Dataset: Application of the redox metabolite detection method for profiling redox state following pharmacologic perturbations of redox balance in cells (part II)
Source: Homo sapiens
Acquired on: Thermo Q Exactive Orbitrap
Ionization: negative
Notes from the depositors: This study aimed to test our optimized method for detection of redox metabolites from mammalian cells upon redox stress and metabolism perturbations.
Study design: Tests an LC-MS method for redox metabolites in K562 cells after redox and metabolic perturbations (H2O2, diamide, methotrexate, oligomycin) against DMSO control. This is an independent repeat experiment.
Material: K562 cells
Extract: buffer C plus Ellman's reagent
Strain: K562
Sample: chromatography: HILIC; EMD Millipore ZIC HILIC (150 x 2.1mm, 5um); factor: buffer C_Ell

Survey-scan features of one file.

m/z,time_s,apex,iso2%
787.122,551,9.7e5,-
341.052,551,5.2e5,-
378.073,551,4.1e5,-
506.097,551,2.1e5,-
235.170,551,1.5e5,-
305.065,551,1.5e5,-
535.074,551,1.4e5,-
543.016,551,1.3e5,-
381.074,551,1.1e5,-
324.018,551,1.0e5,-
447.024,551,1.0e5,-
320.066,552,5.5e4,-
395.030,553,3.7e5,-
311.170,553,3.0e5,-
522.089,553,1.8e5,-
125.007,556,7.8e5,-
432.128,556,4.4e5,-
471.106,556,3.3e5,-
421.227,556,2.9e5,-
521.034,557,1.2e5,-
626.065,557,7.6e4,-
646.052,557,7.2e4,-
114.020,558,9.0e5,-
354.065,558,6.5e5,-
351.040,559,1.9e5,-
596.121,559,8.8e4,-
412.032,559,7.0e4,-
624.069,560,5.5e5,-
514.018,560,4.5e5,-
361.047,560,4.1e5,-
647.140,562,6.4e5,-
350.050,562,5.2e5,-
366.040,562,3.9e5,-
577.235,562,3.9e5,-
351.028,563,1.0e5,-
323.025,563,6.1e4,-
73.029,564,9.4e5,-
253.002,564,7.0e5,-
373.028,564,5.8e5,-
231.063,564,4.8e5,-
501.217,564,3.3e5,-
549.058,565,3.8e5,-
174.708,566,7.4e5,-
86.001,566,7.2e5,-
351.080,566,5.9e5,-
565.038,566,5.8e5,4
603.084,566,5.5e5,4
478.069,566,5.2e5,-
393.014,566,4.0e5,5
389.014,566,4.0e5,-
498.041,567,5.8e4,-
83.014,568,6.3e5,-
154.999,568,5.6e5,-
161.046,568,4.8e5,-
386.114,568,3.5e5,-
375.015,568,3.3e5,-
432.924,568,3.3e5,-
487.201,568,2.8e5,-
685.138,569,9.1e4,-
698.181,569,7.5e4,-
520.036,569,6.4e4,-
372.032,569,6.2e4,-
535.027,570,6.0e5,-
573.032,570,4.1e5,-
571.055,570,3.8e5,-
391.033,570,2.4e5,-
234.992,570,2.2e5,-
378.074,570,2.0e5,-
663.153,572,1.4e5,-
182.009,573,7.4e5,-
207.015,573,6.0e5,-
386.066,573,3.2e5,-
529.087,573,2.8e5,-
225.100,573,1.9e5,-
389.050,573,1.6e5,-
324.094,573,1.6e5,-
313.062,573,1.6e5,-
398.135,573,1.5e5,-
353.053,573,1.3e5,-
551.069,573,1.3e5,-
261.073,573,1.2e5,-
528.077,573,1.2e5,-
343.060,573,1.1e5,-
173.009,575,6.1e5,-
690.174,575,3.9e5,5
483.106,575,2.6e5,-
171.139,575,2.6e5,-
297.047,575,1.7e5,-
349.042,575,1.6e5,-
393.049,575,1.6e5,-
412.063,575,1.4e5,-
533.115,575,1.1e5,-
346.057,575,9.4e4,-
353.009,575,8.1e4,-
556.107,576,5.8e4,-
138.020,577,4.9e5,-
174.964,577,3.6e5,-
396.999,577,2.9e5,-
213.017,577,2.6e5,-
245.056,577,1.2e5,-
323.063,577,1.2e5,-
305.052,577,1.2e5,-
251.052,577,1.1e5,-
235.170,577,1.0e5,-
537.022,577,9.7e4,-
317.114,577,9.0e4,-
550.118,577,8.2e4,-
341.052,578,9.6e5,-
573.148,578,3.1e5,-
397.131,578,2.8e5,-
374.087,578,8.7e4,-
717.193,579,8.2e5,-
154.062,579,6.4e5,-
287.102,579,5.1e5,-
130.087,579,3.1e5,-
369.057,579,2.8e5,-
309.019,579,2.5e5,-
339.058,579,2.0e5,-
244.046,579,1.7e5,-
233.155,579,1.7e5,-
328.128,579,1.4e5,-
242.080,579,1.3e5,-
338.074,579,1.2e5,-
265.020,579,1.1e5,-
250.093,579,8.9e4,-
527.127,579,8.8e4,-
236.031,579,7.1e4,-
321.001,579,6.9e4,-
397.116,580,7.2e5,-
146.040,581,1.0e6,-
95.962,581,9.0e5,-
688.214,581,7.3e5,5
143.108,581,7.0e5,-
365.126,581,7.0e5,-
505.144,581,6.6e5,2
257.091,581,4.4e5,-
200.069,581,3.7e5,-
307.074,581,3.6e5,-
322.079,581,3.5e5,-
167.035,581,3.5e5,-
237.125,581,2.9e5,-
98.974,581,2.8e5,-
514.138,581,2.6e5,-
871.282,581,2.6e5,-
900.261,581,2.5e5,-
306.052,581,2.5e5,-
229.959,581,2.3e5,-
163.025,581,2.2e5,-
445.092,581,1.7e5,-
337.129,581,1.5e5,-
512.179,581,1.4e5,-
304.115,581,1.1e5,-
245.039,581,1.1e5,-
534.160,581,1.1e5,-
307.115,581,1.0e5,-
337.042,581,9.5e4,-
314.113,581,7.7e4,-
315.069,581,7.4e4,-
294.052,581,5.9e4,-
695.248,582,6.6e5,12
659.234,582,3.7e5,-
226.049,582,3.5e5,-
168.028,583,9.4e5,-
174.033,583,9.0e5,-
156.030,583,7.2e5,-
218.036,583,6.2e5,-
147.043,583,6.1e5,-
152.060,583,5.1e5,-
337.094,583,5.0e5,-
114.056,583,4.0e5,-
344.061,583,3.6e5,-
351.094,583,3.4e5,-
228.064,583,2.8e5,-
123.993,583,2.7e5,-
168.013,583,1.7e5,-
202.004,583,1.7e5,-
357.108,583,1.7e5,-
220.032,583,1.6e5,-
145.051,583,1.1e5,-
282.075,583,1.1e5,-
312.086,583,1.1e5,-
383.047,583,9.2e4,-
241.218,583,9.1e4,-
401.102,583,8.9e4,-
282.252,583,7.2e4,-
394.054,583,7.0e4,-
146.053,585,8.5e5,-
315.081,585,6.6e5,-
112.040,585,3.9e5,-
80.965,585,2.9e5,-
533.139,585,1.6e5,-
88.004,585,1.5e5,-
93.035,585,1.4e5,-
256.237,585,1.3e5,-
428.130,585,1.2e5,-
476.166,585,1.2e5,-
331.046,585,1.1e5,-
232.083,585,8.1e4,-
282.040,585,6.1e4,-
174.089,588,7.7e5,-
131.083,588,7.5e5,-
174.050,588,7.4e5,-
357.155,588,1.7e5,-
249.171,588,5.7e4,-
481.040,590,3.6e5,-
869.193,590,3.1e5,-
166.054,590,3.0e5,-
300.049,590,2.0e5,-
343.092,590,1.2e5,-
366.068,590,1.1e5,-
239.060,590,9.5e4,-
254.078,590,9.3e4,-
337.041,590,6.4e4,-
376.042,590,6.4e4,-
297.153,590,5.6e4,-
381.543,591,1.8e5,-
160.062,592,3.6e5,-
342.055,592,1.5e5,-
443.105,592,1.4e5,-
203.050,592,1.3e5,-
306.985,592,1.2e5,-
374.042,592,1.1e5,-
301.066,592,1.0e5,-
202.036,592,9.5e4,-
487.127,592,9.4e4,-
337.079,592,8.9e4,-
223.029,592,8.8e4,-
270.074,592,8.7e4,-
76.238,592,8.6e4,-
508.056,592,6.3e4,-
392.052,592,5.9e4,-
414.061,592,5.8e4,-
391.033,593,3.0e5,-
503.104,593,1.1e5,-
323.062,593,9.1e4,-
91.022,594,9.5e5,-
267.072,594,6.8e5,-
123.999,594,4.6e5,-
197.057,594,4.2e5,-
375.038,594,4.1e5,-
315.096,594,3.2e5,-
152.989,594,2.7e5,-
308.063,594,2.4e5,-
154.996,594,2.4e5,-
277.057,594,2.1e5,-
101.061,594,2.0e5,-
393.049,594,1.9e5,-
287.050,594,1.7e5,-
161.009,594,1.6e5,-
252.022,594,1.5e5,-
98.025,594,1.5e5,-
105.997,594,1.5e5,-
129.056,594,1.2e5,-
527.034,594,1.2e5,-
160.008,594,1.2e5,-
406.010,594,1.2e5,-
253.002,594,1.1e5,-
330.045,594,1.1e5,-
154.994,594,1.0e5,-
491.128,594,1.0e5,-
628.073,594,9.0e4,-
334.126,594,8.4e4,-
350.049,594,7.8e4,-
282.252,594,7.4e4,-
326.027,594,7.1e4,-
239.140,594,7.1e4,-
284.054,594,6.5e4,-
76.017,594,6.2e4,-
286.051,595,2.2e5,-
507.057,595,1.2e5,-
389.013,595,9.6e4,-
75.009,596,7.2e5,-
175.033,596,6.0e5,-
226.084,596,4.5e5,-
412.065,596,4.3e5,-
137.041,596,4.2e5,-
154.012,596,3.8e5,-
260.071,596,3.4e5,-
459.066,596,2.8e5,-
154.003,596,2.4e5,-
214.084,596,2.3e5,-
108.004,596,2.0e5,-
304.076,596,1.9e5,-
354.073,596,1.8e5,-
125.766,596,1.6e5,-
835.139,596,1.3e5,-
248.984,596,1.3e5,-
303.012,596,1.2e5,-
205.961,596,1.2e5,-
454.572,596,1.2e5,-
205.160,596,1.2e5,-
169.062,596,1.1e5,-
151.994,596,9.9e4,-
473.081,596,9.2e4,-
303.045,596,8.1e4,-
250.145,596,8.1e4,-
326.043,596,7.3e4,-
320.063,596,7.3e4,-
127.051,596,6.9e4,-
247.094,596,6.8e4,-
541.002,596,6.3e4,-
304.089,596,5.9e4,-
675.073,597,9.9e5,10
272.054,597,7.7e5,-
503.085,597,5.6e5,-
525.037,598,8.8e5,-
343.021,598,4.8e5,-
363.034,598,4.5e5,-
229.012,598,3.5e5,-
100.986,598,1.9e5,-
199.991,598,1.8e5,-
381.045,598,1.6e5,-
930.089,598,1.6e5,-
697.055,598,1.2e5,-
321.047,598,1.0e5,-
192.989,598,1.0e5,-
236.037,598,8.9e4,-
466.003,598,7.7e4,-
335.062,598,7.5e4,-
390.037,598,7.4e4,-
530.104,598,6.3e4,-
547.018,598,6.1e4,-
174.965,598,5.9e4,-
257.982,598,5.9e4,-
390.999,598,5.6e4,-
439.086,598,5.6e4,-
435.079,599,6.7e5,-
164.057,600,1.6e5,-
251.052,600,1.1e5,-
275.041,600,1.1e5,-
447.992,600,8.0e4,-
620.141,600,6.5e4,-
365.049,600,5.7e4,-
569.128,602,8.9e4,-
319.031,602,5.6e4,-
714.095,603,9.8e5,11
446.034,603,4.7e5,6
346.056,603,3.2e5,-
382.043,603,2.9e5,-
168.013,603,1.0e5,-
341.110,603,9.8e4,-
118.005,603,9.2e4,-
387.067,603,8.0e4,-
144.111,603,7.0e4,-
250.973,603,6.0e4,-
308.099,603,6.0e4,-
224.083,603,5.8e4,-
333.019,603,5.7e4,-
409.100,603,5.5e4,-
393.095,605,5.7e5,-
429.059,605,5.0e5,-
259.023,605,4.6e5,-
166.015,605,1.6e5,-
637.061,605,1.4e5,-
122.025,605,1.4e5,-
925.132,605,1.1e5,-
323.062,605,7.8e4,-
337.055,605,7.8e4,-
103.999,605,7.3e4,-
502.024,605,6.0e4,-
416.028,605,6.0e4,-
576.162,605,5.8e4,-
171.066,605,5.7e4,-
604.132,606,3.3e5,-
698.140,606,1.9e5,-
232.011,607,8.3e5,-
120.981,607,7.2e5,-
289.995,607,5.8e5,-
323.029,607,5.3e5,-
130.062,607,4.4e5,-
298.070,607,4.4e5,-
843.144,607,4.0e5,-
115.077,607,3.8e5,-
386.063,607,3.5e5,-
443.047,607,3.2e5,-
654.085,607,2.4e5,-
211.026,607,2.4e5,-
176.936,607,2.0e5,-
501.032,607,1.6e5,-
247.976,607,1.1e5,-
449.070,607,1.1e5,-
102.970,607,1.0e5,-
865.123,607,1.0e5,-
274.057,607,8.7e4,-
187.098,607,8.5e4,-
265.986,607,8.1e4,-
542.108,607,7.2e4,-
185.155,607,6.3e4,-
459.012,607,5.6e4,-
251.998,607,5.5e4,-
231.998,608,1.2e5,-
403.054,608,9.2e4,-
377.034,608,7.7e4,-
274.105,609,3.3e5,-
817.115,609,2.8e5,-
186.953,609,1.4e5,-
755.080,609,1.3e5,-
494.047,609,1.3e5,-
111.020,609,1.1e5,-
824.180,609,1.1e5,-
